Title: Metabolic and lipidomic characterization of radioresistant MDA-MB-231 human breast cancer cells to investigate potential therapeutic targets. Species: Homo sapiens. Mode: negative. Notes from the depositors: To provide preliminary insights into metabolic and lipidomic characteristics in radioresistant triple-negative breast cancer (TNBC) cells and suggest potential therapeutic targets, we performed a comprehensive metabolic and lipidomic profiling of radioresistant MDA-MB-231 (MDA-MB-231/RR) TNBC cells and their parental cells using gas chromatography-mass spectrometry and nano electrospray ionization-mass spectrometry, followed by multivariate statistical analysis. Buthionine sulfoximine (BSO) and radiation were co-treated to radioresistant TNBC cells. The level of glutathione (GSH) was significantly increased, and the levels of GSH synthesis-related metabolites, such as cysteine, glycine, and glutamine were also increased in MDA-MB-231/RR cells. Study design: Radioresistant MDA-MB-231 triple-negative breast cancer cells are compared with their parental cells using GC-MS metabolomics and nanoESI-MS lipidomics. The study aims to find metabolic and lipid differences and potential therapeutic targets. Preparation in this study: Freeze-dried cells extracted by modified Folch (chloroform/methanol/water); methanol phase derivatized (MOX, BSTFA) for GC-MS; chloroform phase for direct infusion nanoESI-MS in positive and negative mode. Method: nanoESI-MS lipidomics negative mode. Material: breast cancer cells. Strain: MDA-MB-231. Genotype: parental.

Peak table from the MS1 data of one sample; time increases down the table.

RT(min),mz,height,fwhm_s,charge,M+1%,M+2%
0.16,889.6,2.4e3,5,-,-,-
0.16,844.5,1.9e3,7,-,-,-
0.16,790.4,4.0e3,5,-,-,-
0.16,614.2,3.4e3,7,-,-,-
0.16,749.6,2.1e3,9,-,-,-
0.16,534.5,4.3e3,1,-,-,-
0.16,606.9,4.1e3,11,-,-,-
0.16,588.2,3.9e3,10,-,-,-
0.16,593.6,3.1e3,3,-,-,-
0.16,784.2,2.8e3,9,-,-,-
0.16,777.6,2.2e3,1,-,-,-
0.16,792.5,2.1e3,8,-,-,-
0.16,804.4,2.0e3,8,-,-,-
0.16,666.1,2.0e3,6,-,-,-
0.16,766.6,1.8e3,3,-,-,-
0.16,592.4,3.2e3,4,-,-,-
0.16,560.4,3.2e3,1,-,-,-
0.16,806.6,2.4e3,4,-,-,-
0.16,567.7,2.3e3,1,-,-,-
0.16,1040.5,2.3e3,6,-,-,-
0.16,507.2,2.0e3,1,-,-,-
0.17,861.6,3.4e3,5,-,-,-
0.17,693.5,2.2e3,2,1,60,-
0.17,774.5,2.2e3,6,-,-,-
0.17,638.1,2.1e3,4,-,-,-
0.17,624.9,1.9e3,3,-,-,-
0.17,597.1,3.3e3,7,-,-,-
0.17,606.2,2.4e3,7,-,-,-
0.17,642.1,2.4e3,4,-,-,-
0.17,746.5,2.4e3,9,-,-,-
0.17,718.9,1.9e3,1,-,-,-
0.17,578.1,5.1e3,10,-,-,-
0.17,759.5,3.7e3,3,-,-,-
0.17,511.4,2.9e3,2,-,-,-
0.17,534.1,2.9e3,6,-,-,-
0.17,1063.7,2.4e3,5,-,-,-
0.17,1041.8,2.0e3,5,1,50,-
0.17,864.6,3.2e3,5,-,-,-
0.17,833.5,2.5e3,4,-,-,-
0.17,862.6,2.0e3,6,-,-,-
0.17,508.0,1.8e3,9,-,-,-
0.17,835.6,3.8e3,4,-,-,-
0.17,810.6,3.1e3,7,-,-,-
0.17,806.6,2.7e3,13,-,-,-
0.17,615.5,2.6e3,1,-,-,-
0.17,552.5,2.4e3,1,-,-,-
0.17,750.6,2.4e3,11,-,-,-
0.17,581.9,2.3e3,1,-,-,-
0.17,1065.4,2.3e3,20,1,76,-
0.17,831.7,2.2e3,19,-,-,-
0.17,639.7,2.2e3,3,-,-,-
0.17,844.4,2.1e3,6,-,-,-
0.17,484.3,1.9e3,6,-,-,-
0.18,595.2,4.1e3,2,-,-,-
0.18,539.5,3.6e3,1,-,-,-
0.18,718.7,2.9e3,5,-,-,-
0.18,632.8,2.4e3,8,-,-,-
0.18,833.8,2.4e3,2,-,-,-
0.18,1064.6,2.0e3,7,-,-,-
0.18,884.6,1.9e3,2,-,-,-
0.18,791.6,1.9e3,2,-,-,-
0.18,1069.7,1.9e3,3,-,-,-
0.18,586.5,5.0e3,2,-,-,-
0.18,630.2,2.5e3,6,-,-,-
0.18,619.0,2.3e3,3,-,-,-
0.18,549.6,2.2e3,3,-,-,-
0.18,722.6,2.1e3,5,-,-,-
0.18,592.1,4.5e3,7,-,-,-
0.18,783.9,3.2e3,9,-,-,-
0.18,588.7,3.1e3,5,-,-,-
0.18,575.7,2.7e3,4,-,-,-
0.18,1065.8,2.1e3,9,1,96,-
0.18,831.3,2.1e3,7,-,-,-
0.18,628.2,2.0e3,12,-,-,-
0.18,666.1,2.0e3,5,-,-,-
0.18,1012.5,2.0e3,6,-,-,-
0.19,552.2,3.1e3,3,1,48,-
0.19,549.1,2.8e3,7,-,-,-
0.19,790.1,2.5e3,2,-,-,-
0.19,1041.2,2.3e3,5,-,-,-
0.19,1066.4,2.2e3,3,-,-,-
0.19,812.5,2.1e3,8,-,-,-
0.19,1014.6,2.0e3,5,-,-,-
0.19,641.1,1.9e3,8,-,-,-
0.19,1013.0,1.8e3,6,-,-,-
0.19,818.6,3.7e3,1,1,69,-
0.19,569.2,2.6e3,6,-,-,-
0.19,774.6,2.2e3,7,-,-,-
0.19,819.2,1.8e3,3,-,-,-
0.19,609.6,3.8e3,5,-,-,-
0.19,613.0,3.4e3,5,-,-,-
0.19,579.8,2.7e3,5,-,-,-
0.19,630.8,2.4e3,13,-,-,-
0.19,592.8,2.2e3,3,-,-,-
0.19,598.4,2.1e3,7,-,-,-
0.19,601.1,2.0e3,9,-,-,-
0.19,636.7,1.9e3,15,1,59,-
0.19,510.6,2.4e3,3,-,-,-
0.19,1040.6,2.3e3,2,-,-,-
0.19,818.4,3.9e3,9,-,-,-
0.19,809.1,2.6e3,2,-,-,-
0.19,614.3,2.3e3,5,-,-,-
0.19,533.8,2.3e3,6,-,-,-
0.19,793.6,1.9e3,1,-,-,-
0.20,608.2,5.0e3,6,-,-,-
0.20,578.5,3.9e3,3,-,-,-
0.20,540.2,3.3e3,6,-,-,-
0.20,618.2,2.6e3,5,-,-,-
0.20,580.6,2.6e3,5,-,-,-
0.20,630.1,2.2e3,10,-,-,-
0.20,616.0,5.0e3,8,-,-,-
0.20,747.6,4.9e3,7,1,65,-
0.20,511.0,4.7e3,5,-,-,-
0.20,585.9,4.7e3,2,-,-,-
0.20,807.5,4.6e3,6,1,60,-
0.20,550.2,3.8e3,12,-,-,-
0.20,834.3,3.3e3,5,-,-,-
0.20,719.5,2.2e3,5,-,-,-
0.20,593.2,3.0e3,6,-,-,-
0.20,718.6,2.9e3,4,-,-,-
0.20,511.8,2.6e3,8,-,-,-
0.20,805.8,2.6e3,4,-,-,-
0.20,599.6,2.1e3,3,-,-,-
0.20,1038.6,2.0e3,4,-,-,-
0.20,523.2,1.8e3,3,-,-,-
0.20,612.7,4.2e3,11,-,-,-
0.20,639.7,2.9e3,3,-,-,-
0.20,591.8,2.6e3,1,-,-,-
0.20,1060.1,1.9e3,10,-,-,-
0.20,764.4,1.9e3,5,-,-,-
0.20,648.2,1.9e3,9,-,-,-
0.20,539.0,5.0e3,9,-,-,-
0.20,533.2,2.6e3,7,-,-,-
0.20,512.0,2.3e3,3,-,-,-
0.21,789.3,4.7e3,23,-,-,-
0.21,598.1,2.7e3,8,-,-,-
0.21,609.8,4.4e3,3,-,-,-
0.21,538.5,4.1e3,3,-,-,-
0.21,789.7,3.7e3,3,-,-,-
0.21,776.7,2.6e3,1,1,51,-
0.21,597.1,2.6e3,8,-,-,-
0.21,775.6,2.2e3,6,-,-,-
0.21,624.2,2.1e3,4,-,-,-
0.21,575.5,1.9e3,3,-,-,-
0.21,642.2,1.9e3,3,1,60,-
0.21,863.7,4.1e3,3,-,-,-
0.21,607.2,3.8e3,5,-,-,-
0.21,836.8,2.7e3,2,-,-,-
0.21,837.6,2.5e3,8,-,-,-
0.21,577.3,2.5e3,6,-,-,-
0.21,792.5,2.0e3,6,1,66,-
0.21,582.3,4.2e3,4,-,-,-
0.21,567.4,4.0e3,7,-,-,-
0.21,576.0,2.9e3,6,-,-,-
0.21,1014.5,1.9e3,5,1,86,-
0.22,560.4,4.8e3,3,-,-,-
0.22,595.0,4.7e3,10,-,-,-
0.22,614.0,2.9e3,8,-,-,-
0.22,1067.6,2.1e3,11,-,-,-
0.22,1041.5,2.1e3,11,-,-,-
0.22,532.9,2.0e3,2,-,-,-
0.22,1039.5,1.9e3,10,-,-,-
0.22,581.7,1.9e3,1,-,-,-
0.22,766.5,1.9e3,7,-,-,-
0.22,836.5,3.5e3,6,-,-,-
0.22,1063.4,2.4e3,2,-,-,-
0.22,634.2,2.2e3,7,-,-,-
0.22,809.1,2.2e3,2,-,-,-
0.22,508.2,2.2e3,6,-,-,-
0.22,656.2,2.0e3,5,-,-,-
0.22,484.2,1.9e3,3,-,-,-
0.22,748.6,4.1e3,6,-,-,-
0.22,590.1,3.6e3,11,-,-,-
0.22,617.3,2.8e3,9,-,-,-
0.22,889.6,2.5e3,7,-,-,-
0.22,776.4,2.3e3,4,-,-,-
0.22,507.1,2.2e3,8,-,-,-
0.22,622.2,2.1e3,16,-,-,-
0.22,484.2,1.8e3,7,-,-,-
0.22,761.7,3.0e3,2,-,-,-
0.22,810.7,2.5e3,6,-,-,-
0.22,626.2,2.0e3,1,-,-,-
0.22,862.7,1.9e3,6,-,-,-
0.22,548.1,1.8e3,8,-,-,-
0.22,612.1,4.6e3,14,-,-,-
0.22,790.4,3.8e3,2,-,-,-
0.22,834.6,3.2e3,9,-,-,-
0.22,835.2,2.6e3,2,-,-,-
0.22,716.6,1.9e3,5,-,-,-
0.23,835.6,4.8e3,7,-,-,-
0.23,864.6,3.3e3,6,-,-,-
0.23,632.2,2.7e3,6,-,-,-
0.23,549.1,2.2e3,9,-,-,-
0.23,551.5,2.2e3,2,-,-,-
0.23,597.5,2.0e3,1,-,-,-
0.23,578.0,4.4e3,5,-,-,-
0.23,760.7,5.1e3,2,-,-,-
0.23,760.9,4.7e3,2,-,-,-
0.23,818.6,3.4e3,2,1,65,-
0.23,534.2,3.0e3,5,-,-,-
0.23,749.6,2.5e3,6,-,-,-
0.23,1066.8,2.4e3,6,-,-,-
0.23,512.0,2.2e3,9,-,-,-
0.23,844.5,2.0e3,4,-,-,-
0.23,863.6,4.4e3,2,1,59,-
0.23,613.4,2.7e3,4,-,-,-
0.23,591.7,2.6e3,1,-,-,-
0.23,762.3,2.5e3,10,-,-,-
0.23,805.3,2.5e3,2,-,-,-
0.23,750.5,2.0e3,1,-,-,-
0.23,619.1,1.8e3,3,-,-,-
0.23,591.1,2.9e3,5,-,-,-
0.23,774.5,2.4e3,7,-,-,-
0.23,836.0,2.1e3,2,-,-,-
0.24,595.9,3.7e3,4,-,-,-
0.24,591.2,3.0e3,9,-,-,-
0.24,540.2,2.9e3,6,1,36,-
0.24,576.3,2.9e3,10,-,-,-
0.24,806.9,2.3e3,1,-,-,-
0.24,783.4,1.9e3,4,-,-,-
0.24,593.3,3.9e3,7,-,-,-
0.24,552.2,2.8e3,6,-,-,-
0.24,1065.9,2.5e3,5,-,-,-
0.24,622.9,1.8e3,8,-,-,-
0.24,580.3,3.4e3,21,-,-,-
0.24,550.9,2.6e3,3,-,-,-
0.24,617.8,1.9e3,2,-,-,-
0.24,538.5,4.1e3,3,-,-,-
0.24,635.2,2.0e3,8,-,-,-
0.24,549.5,1.9e3,3,-,-,-
0.24,634.4,1.9e3,2,-,-,-
0.25,886.8,3.9e3,1,-,-,-
0.25,606.5,3.0e3,3,-,-,-
0.25,556.2,2.3e3,9,-,-,-
0.25,1012.5,1.9e3,9,-,-,-
0.25,611.3,4.5e3,7,-,-,-
0.25,551.2,3.2e3,10,-,-,-
0.25,836.5,2.7e3,4,-,-,-
0.25,557.2,3.9e3,9,-,-,-
0.25,622.2,2.4e3,4,-,-,-
0.25,791.5,2.2e3,2,-,-,-
0.25,533.0,2.2e3,8,-,-,-
0.25,598.6,2.0e3,3,-,-,-
0.25,886.6,4.2e3,4,-,-,-
0.25,592.5,2.7e3,2,-,-,-
0.25,883.6,2.6e3,6,-,-,-
0.25,618.4,2.3e3,3,-,-,-
0.25,817.7,1.9e3,4,-,-,-
0.25,595.3,4.6e3,16,-,-,-
0.25,807.3,3.8e3,7,-,-,-
0.25,549.8,2.3e3,2,-,-,-
0.26,608.8,4.7e3,2,-,-,-
0.26,791.3,2.7e3,2,-,-,-
0.26,600.0,2.6e3,10,-,-,-
0.26,776.6,2.5e3,9,-,-,-
0.26,1066.8,2.3e3,2,-,-,-
0.26,1040.7,2.2e3,9,-,-,-
0.26,835.7,4.1e3,3,-,-,-
0.26,889.7,2.6e3,7,-,-,-
0.26,775.8,1.9e3,2,-,-,-
0.26,599.8,2.3e3,5,-,-,-
0.26,810.3,2.0e3,2,-,-,-
0.26,810.8,1.9e3,4,-,-,-
0.26,592.1,4.1e3,5,-,-,-
0.26,812.6,2.7e3,6,-,-,-
0.26,722.6,2.1e3,5,-,-,-
0.26,809.8,2.0e3,1,-,-,-
0.27,863.6,4.2e3,7,-,-,-
0.27,761.6,4.2e3,1,-,-,-
0.27,808.3,3.7e3,6,-,-,-
0.27,590.2,3.3e3,7,-,-,-
0.27,784.8,2.6e3,6,-,-,-
0.27,821.5,2.5e3,4,-,-,-
0.27,583.2,4.6e3,2,-,-,-
0.27,861.6,3.2e3,8,-,-,-
0.27,718.6,3.0e3,3,-,-,-
0.27,630.8,2.8e3,8,-,-,-
0.27,757.6,2.5e3,4,-,-,-
0.27,569.1,2.4e3,10,-,-,-
0.27,556.3,2.3e3,5,-,-,-
0.27,1062.5,2.2e3,10,1,87,-
0.27,792.5,2.0e3,4,-,-,-
0.27,553.1,1.9e3,5,-,-,-
0.27,887.7,5.0e3,1,1,56,-
0.27,535.7,4.8e3,1,-,-,-
0.27,578.4,3.9e3,3,-,-,-
0.27,833.4,2.3e3,14,-,-,-
0.27,805.2,2.2e3,3,-,-,-
0.27,836.2,2.0e3,1,-,-,-
0.27,568.4,3.8e3,2,-,-,-
0.27,508.6,3.5e3,4,-,-,-
0.27,632.0,2.7e3,2,-,-,-
0.27,579.1,2.6e3,11,-,-,-
0.27,819.4,2.3e3,7,-,-,-
0.27,812.4,1.9e3,5,1,78,-
0.27,785.3,4.9e3,4,-,-,-
0.27,577.1,3.0e3,3,-,-,-
0.27,615.5,2.7e3,3,-,-,-
0.28,552.2,3.0e3,3,-,-,-
0.28,810.3,2.8e3,7,-,-,-
0.28,557.4,2.8e3,3,-,-,-
0.28,642.0,2.2e3,7,-,-,-
0.28,634.1,2.0e3,8,-,-,-
0.28,578.8,2.0e3,3,-,-,-
0.28,773.7,1.9e3,5,-,-,-
0.28,607.2,3.7e3,3,-,-,-
0.28,534.1,2.4e3,5,-,-,-
0.28,1040.7,2.2e3,6,-,-,-
0.28,776.8,2.2e3,2,-,-,-
0.28,774.5,2.2e3,6,-,-,-
0.28,568.9,1.9e3,3,-,-,-
0.28,649.0,1.9e3,10,1,59,-
0.28,1065.5,1.8e3,6,-,-,-
0.28,588.3,3.7e3,10,-,-,-
0.28,759.3,3.4e3,9,-,-,-
0.28,631.1,2.6e3,6,-,-,-
0.28,581.5,2.3e3,5,-,-,-
0.28,777.5,1.9e3,4,-,-,-
0.28,534.5,4.8e3,4,-,-,-
0.28,539.0,4.5e3,7,-,-,-
0.28,550.2,3.2e3,8,-,-,-
0.28,614.6,2.4e3,9,-,-,-
0.28,837.6,2.2e3,7,-,-,-
0.28,1038.2,2.0e3,6,-,-,-
0.28,635.0,2.0e3,5,-,-,-
0.28,560.0,4.5e3,9,-,-,-
0.28,790.4,3.8e3,5,-,-,-
0.28,886.8,3.5e3,2,-,-,-
0.28,758.2,3.0e3,14,-,-,-
0.28,591.4,2.8e3,3,-,-,-
0.28,510.0,2.3e3,3,-,-,-
0.28,1038.5,2.2e3,9,-,-,-
0.28,1064.8,1.9e3,11,-,-,-
0.29,759.7,4.6e3,2,-,-,-
0.29,718.6,3.3e3,3,-,-,-
0.29,632.4,3.2e3,11,-,-,-
0.29,888.6,2.9e3,4,-,-,-
0.29,593.1,2.8e3,11,-,-,-
0.29,540.0,2.7e3,12,-,-,-
0.29,639.9,2.5e3,10,-,-,-
0.29,1066.3,2.2e3,6,-,-,-
0.29,716.5,1.9e3,7,-,-,-
0.29,818.4,3.8e3,4,-,-,-
0.29,589.0,3.3e3,19,-,-,-
0.29,633.8,2.1e3,4,-,-,-
0.29,579.7,1.9e3,2,-,-,-
0.29,608.0,4.7e3,11,-,-,-
0.29,569.5,2.1e3,1,-,-,-
0.29,533.2,2.0e3,6,-,-,-
0.29,550.2,3.6e3,8,-,-,-
0.29,549.1,2.5e3,5,-,-,-
0.29,783.8,2.5e3,4,-,-,-
0.29,719.6,2.4e3,7,-,-,-
0.29,863.3,2.3e3,1,-,-,-
0.29,640.6,2.1e3,5,-,-,-
0.29,640.8,2.0e3,9,-,-,-
0.30,588.9,3.8e3,13,-,-,-
0.30,791.6,2.1e3,4,-,-,-
0.30,1068.8,2.0e3,15,-,-,-
0.30,583.5,4.5e3,10,-,-,-
0.30,607.0,4.0e3,6,-,-,-
0.30,748.6,4.0e3,5,1,41,-
0.30,761.1,3.6e3,2,-,-,-
0.30,784.2,2.8e3,14,-,-,-
0.30,838.5,2.3e3,4,-,-,-
0.30,549.1,2.1e3,9,-,-,-
0.30,750.7,2.1e3,4,-,-,-
0.30,601.1,2.0e3,8,1,55,-
0.30,599.1,1.9e3,5,-,-,-
0.30,560.5,4.9e3,7,-,-,-
0.30,640.2,2.4e3,12,-,-,-
0.30,1064.2,2.0e3,8,-,-,-
0.30,792.4,1.9e3,7,1,65,-
0.30,1040.5,1.9e3,6,-,-,-
0.30,805.8,1.8e3,1,-,-,-
0.30,612.1,4.7e3,6,-,-,-
0.30,606.8,4.5e3,2,1,58,-
0.30,718.7,3.0e3,2,-,-,-
0.30,581.1,2.3e3,4,-,-,-
0.30,646.9,2.2e3,2,-,-,-
0.30,575.7,2.1e3,1,-,-,-
0.30,623.1,2.0e3,8,-,-,-
0.30,508.1,1.9e3,5,-,-,-
0.30,631.8,1.9e3,2,-,-,-
0.30,593.5,3.2e3,2,-,-,-
0.30,836.6,3.0e3,3,-,-,-
0.30,590.7,2.0e3,1,-,-,-
0.31,747.6,4.8e3,2,-,-,-
0.31,807.0,3.3e3,1,-,-,-
0.31,889.8,2.6e3,1,-,-,-
0.31,834.1,2.6e3,18,1,81,-
0.31,599.1,2.1e3,8,-,-,-
0.31,512.1,2.0e3,4,-,-,-
0.31,628.2,2.0e3,10,-,-,-
0.31,745.6,1.9e3,4,-,-,-
0.31,609.4,4.7e3,3,-,-,-
0.31,560.3,3.7e3,4,-,-,-
0.31,510.7,3.2e3,2,-,-,-
0.31,775.8,2.5e3,1,1,59,-
0.31,618.9,2.3e3,2,-,-,-
